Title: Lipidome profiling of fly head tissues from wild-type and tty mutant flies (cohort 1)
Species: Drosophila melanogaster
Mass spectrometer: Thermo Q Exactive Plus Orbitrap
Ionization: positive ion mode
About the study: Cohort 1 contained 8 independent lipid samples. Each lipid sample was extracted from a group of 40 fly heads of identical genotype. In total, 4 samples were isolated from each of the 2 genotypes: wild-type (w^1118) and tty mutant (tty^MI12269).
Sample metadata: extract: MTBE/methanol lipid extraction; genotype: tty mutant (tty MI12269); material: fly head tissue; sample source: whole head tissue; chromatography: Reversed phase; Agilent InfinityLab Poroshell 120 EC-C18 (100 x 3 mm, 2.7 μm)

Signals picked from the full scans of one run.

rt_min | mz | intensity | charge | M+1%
14.79 | 393.298 | 5.3e4 | - | -
14.79 | 305.252 | 4.6e4 | - | -
14.80 | 755.659 | 3.6e5 | - | -
14.80 | 648.641 | 3.0e5 | 1 | 45
14.80 | 946.807 | 2.0e5 | 1 | 68
14.80 | 581.551 | 8.8e4 | - | -
14.80 | 461.367 | 6.4e4 | - | -
14.80 | 316.126 | 4.6e4 | - | -
14.81 | 668.656 | 7.0e4 | - | -
14.82 | 613.462 | 1.5e5 | - | -
14.82 | 763.641 | 1.4e5 | - | -
14.82 | 885.858 | 7.0e4 | - | -
14.82 | 676.660 | 6.9e4 | - | -
14.83 | 724.609 | 2.3e5 | 1 | 49
14.83 | 827.717 | 8.1e4 | - | -
14.84 | 659.522 | 2.9e5 | - | -
14.84 | 643.571 | 2.2e5 | - | -
14.84 | 922.771 | 1.3e5 | - | -
14.84 | 793.675 | 1.2e5 | - | -
14.84 | 852.730 | 1.0e5 | - | -
14.84 | 734.595 | 7.7e4 | - | -
14.84 | 570.619 | 6.5e4 | - | -
14.84 | 612.181 | 6.3e4 | - | -
14.84 | 444.405 | 6.1e4 | - | -
14.84 | 561.917 | 5.7e4 | - | -
14.84 | 595.530 | 5.0e4 | - | -
14.85 | 339.345 | 2.5e5 | - | -
14.85 | 762.638 | 2.3e5 | - | -
14.85 | 395.425 | 8.6e4 | - | -
14.85 | 870.695 | 7.8e4 | - | -
14.85 | 598.614 | 5.5e4 | - | -
14.85 | 614.465 | 5.4e4 | - | -
14.85 | 850.786 | 4.8e4 | - | -
14.85 | 666.603 | 2.6e5 | - | -
14.85 | 750.625 | 2.1e5 | 1 | 54
14.85 | 824.698 | 1.9e5 | - | -
14.85 | 549.561 | 1.1e5 | - | -
14.85 | 1010.816 | 9.4e4 | 1 | 74
14.85 | 355.284 | 7.8e4 | - | -
14.85 | 596.635 | 7.2e4 | - | -
14.85 | 684.604 | 7.0e4 | - | -
14.85 | 720.614 | 6.3e4 | - | -
14.85 | 876.729 | 6.0e4 | - | -
14.85 | 337.274 | 6.0e4 | - | -
14.86 | 642.567 | 5.1e5 | - | -
14.86 | 738.661 | 4.2e5 | 1 | 54
14.86 | 781.675 | 4.2e5 | - | -
14.86 | 704.582 | 1.4e5 | 1 | 46
14.86 | 660.526 | 1.4e5 | - | -
14.86 | 788.654 | 1.2e5 | 1 | 58
14.86 | 381.300 | 1.1e5 | - | -
14.86 | 628.588 | 1.1e5 | - | -
14.86 | 522.431 | 1.1e5 | - | -
14.86 | 923.775 | 8.3e4 | - | -
14.86 | 578.523 | 7.8e4 | - | -
14.86 | 449.472 | 7.7e4 | - | -
14.86 | 612.629 | 7.5e4 | - | -
14.86 | 420.296 | 6.9e4 | - | -
14.86 | 720.686 | 6.5e4 | - | -
14.86 | 853.732 | 6.4e4 | - | -
14.86 | 582.619 | 6.1e4 | - | -
14.86 | 1131.315 | 5.5e4 | - | -
14.86 | 598.577 | 5.4e4 | - | -
14.87 | 379.252 | 4.3e5 | - | -
14.87 | 580.603 | 1.4e5 | - | -
14.87 | 477.503 | 1.1e5 | - | -
14.87 | 679.431 | 9.2e4 | - | -
14.87 | 566.587 | 8.1e4 | - | -
14.87 | 395.331 | 7.1e4 | - | -
14.87 | 948.788 | 6.9e4 | - | -
14.87 | 830.687 | 6.5e4 | - | -
14.87 | 702.568 | 6.4e4 | - | -
14.87 | 306.264 | 6.2e4 | - | -
14.87 | 762.661 | 5.9e4 | - | -
14.87 | 756.662 | 5.5e4 | - | -
14.88 | 644.573 | 6.1e4 | - | -
14.88 | 501.375 | 5.5e4 | - | -
14.89 | 750.661 | 1.5e5 | - | -
14.90 | 624.593 | 2.3e5 | 1 | 44
14.90 | 654.603 | 1.7e5 | 1 | 56
14.91 | 852.542 | 3.2e5 | 1 | 29
14.91 | 800.699 | 2.0e5 | 1 | 70
14.91 | 667.607 | 1.3e5 | - | -
14.91 | 1129.317 | 1.0e5 | 1 | 79
14.91 | 712.646 | 1.0e5 | - | -
14.91 | 594.618 | 8.9e4 | - | -
14.91 | 728.582 | 7.7e4 | - | -
14.91 | 1128.317 | 7.7e4 | - | -
14.91 | 902.745 | 7.5e4 | - | -
14.91 | 637.384 | 6.1e4 | - | -
14.91 | 536.577 | 5.6e4 | - | -
14.91 | 548.540 | 2.4e5 | 1 | 44
14.91 | 755.461 | 2.1e5 | 1 | 68
14.91 | 712.682 | 1.0e5 | 1 | 52
14.91 | 427.378 | 5.5e4 | - | -
14.91 | 431.262 | 5.0e4 | - | -
14.92 | 738.625 | 1.9e5 | 1 | 52
14.92 | 878.745 | 1.0e5 | - | -
14.92 | 804.649 | 9.4e4 | - | -
14.92 | 685.538 | 7.0e4 | - | -
14.92 | 790.560 | 5.9e4 | - | -
14.92 | 581.606 | 5.2e4 | - | -
14.92 | 331.002 | 4.9e4 | - | -
14.93 | 812.698 | 2.0e5 | - | -
14.93 | 428.891 | 1.5e5 | - | -
14.93 | 393.315 | 1.0e5 | - | -
14.93 | 563.577 | 7.5e4 | - | -
14.93 | 673.538 | 7.5e4 | - | -
14.93 | 1164.703 | 7.0e4 | 1 | 82
14.93 | 421.441 | 6.7e4 | - | -
14.93 | 409.441 | 6.1e4 | - | -
14.94 | 768.672 | 3.6e5 | 1 | 55
14.94 | 807.691 | 3.2e5 | - | -
14.94 | 544.494 | 6.1e4 | - | -
14.94 | 568.567 | 4.8e4 | - | -
14.95 | 684.615 | 3.9e5 | 1 | 51
14.95 | 661.539 | 2.0e5 | - | -
14.95 | 756.672 | 1.9e5 | 1 | 48
14.95 | 659.592 | 1.4e5 | - | -
14.95 | 797.670 | 7.4e4 | - | -
14.95 | 713.649 | 6.3e4 | - | -
14.95 | 928.760 | 6.1e4 | - | -
14.95 | 682.672 | 5.5e4 | - | -
14.95 | 650.646 | 5.2e4 | - | -
14.96 | 820.703 | 1.3e5 | - | -
14.96 | 776.640 | 8.6e4 | 1 | 59
14.97 | 432.885 | 2.2e5 | - | -
14.97 | 708.603 | 1.3e5 | - | -
14.97 | 813.701 | 1.2e5 | - | -
14.97 | 496.545 | 5.6e4 | - | -
14.97 | 337.105 | 5.2e4 | - | -
14.98 | 1012.831 | 1.5e5 | 1 | 65
14.98 | 719.602 | 1.3e5 | - | -
14.98 | 359.316 | 1.0e5 | - | -
14.98 | 425.342 | 8.5e4 | - | -
14.98 | 447.915 | 7.6e4 | - | -
14.98 | 316.321 | 4.6e4 | - | -
14.98 | 726.696 | 6.7e4 | - | -
14.98 | 879.748 | 5.9e4 | - | -
14.99 | 783.691 | 3.4e5 | - | -
14.99 | 832.703 | 3.2e5 | - | -
14.99 | 524.577 | 2.7e5 | 1 | 46
14.99 | 838.750 | 2.5e5 | 1 | 70
14.99 | 607.567 | 2.4e5 | - | -
14.99 | 839.538 | 1.1e5 | 1 | 42
14.99 | 510.561 | 1.1e5 | - | -
14.99 | 583.566 | 1.0e5 | - | -
14.99 | 505.535 | 8.5e4 | - | -
14.99 | 852.766 | 7.7e4 | 1 | 57
14.99 | 854.745 | 6.7e4 | - | -
15.00 | 642.604 | 5.1e5 | - | -
15.00 | 948.823 | 4.6e5 | 1 | 64
15.00 | 726.661 | 4.5e5 | 1 | 50
15.00 | 430.888 | 2.8e5 | - | -
15.00 | 794.687 | 2.5e5 | 1 | 57
15.00 | 798.789 | 1.6e5 | - | -
15.00 | 859.721 | 1.0e5 | - | -
15.00 | 821.706 | 8.3e4 | - | -
15.00 | 724.589 | 7.1e4 | - | -
15.00 | 644.610 | 6.5e4 | - | -
15.00 | 777.679 | 5.3e4 | - | -
15.01 | 746.593 | 2.1e5 | 1 | 41
15.01 | 434.883 | 1.2e5 | - | -
15.01 | 652.661 | 5.9e4 | - | -
15.01 | 704.692 | 5.2e4 | - | -
15.02 | 366.264 | 5.7e4 | - | -
15.03 | 838.535 | 1.6e5 | - | -
15.03 | 608.570 | 1.2e5 | - | -
15.03 | 950.830 | 1.1e5 | - | -
15.03 | 784.692 | 1.0e5 | - | -
15.03 | 376.342 | 8.5e4 | - | -
15.03 | 662.542 | 8.4e4 | - | -
15.03 | 976.851 | 5.1e4 | - | -
15.04 | 643.607 | 2.3e5 | - | -
15.04 | 833.706 | 1.8e5 | - | -
15.04 | 698.630 | 1.1e5 | - | -
15.04 | 577.592 | 7.0e4 | - | -
15.04 | 699.553 | 7.0e4 | - | -
15.04 | 754.682 | 5.9e4 | - | -
15.04 | 598.462 | 5.6e4 | - | -
15.05 | 712.634 | 9.7e4 | - | -
15.06 | 904.761 | 1.9e5 | 1 | 67
15.06 | 668.619 | 1.9e5 | 1 | 45
15.06 | 880.761 | 1.3e5 | - | -
15.06 | 974.839 | 1.2e5 | 1 | 75
15.06 | 609.582 | 7.7e4 | - | -
15.06 | 676.673 | 6.1e4 | - | -
15.06 | 461.367 | 5.4e4 | - | -
15.06 | 352.306 | 5.0e4 | - | -
15.07 | 732.614 | 4.8e5 | 1 | 54
15.07 | 687.554 | 4.1e5 | 1 | 51
15.07 | 640.697 | 2.2e5 | 1 | 50
15.07 | 765.680 | 1.4e5 | - | -
15.07 | 722.618 | 7.4e4 | - | -
15.07 | 924.787 | 7.2e4 | - | -
15.07 | 699.633 | 6.9e4 | - | -
15.07 | 855.746 | 5.2e4 | - | -
15.07 | 872.712 | 5.2e4 | - | -
15.07 | 565.556 | 5.1e4 | - | -
15.07 | 393.298 | 5.1e4 | - | -
